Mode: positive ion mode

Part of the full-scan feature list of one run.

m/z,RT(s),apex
171.185,633,2.5e3
185.114,633,1.0e4
533.383,633,2.6e3
100.111,634,5.4e3
136.021,634,5.0e3
444.330,634,3.5e3
354.282,634,2.3e3
437.195,634,6.5e3
220.026,634,2.8e3
289.129,634,2.6e3
326.875,635,8.8e3
301.074,635,7.8e3
488.358,635,6.1e3
254.138,635,5.1e3
337.103,635,4.1e3
338.340,635,4.0e3
428.338,635,3.0e3
379.915,635,2.9e3
188.958,635,2.9e3
190.956,635,2.4e3
447.902,635,8.8e3
713.439,635,8.8e3
123.963,635,7.2e3
425.215,635,5.8e3
254.141,635,5.7e3
316.930,635,5.3e3
441.298,635,5.0e3
62.931,635,4.8e3
245.099,635,4.7e3
243.941,635,4.7e3
515.889,635,3.9e3
333.151,635,3.8e3
318.926,635,3.5e3
203.127,635,3.2e3
377.179,635,3.1e3
174.101,635,3.1e3
620.436,635,1.3e4
532.384,635,1.2e4
189.113,635,1.0e4
218.148,635,8.6e3
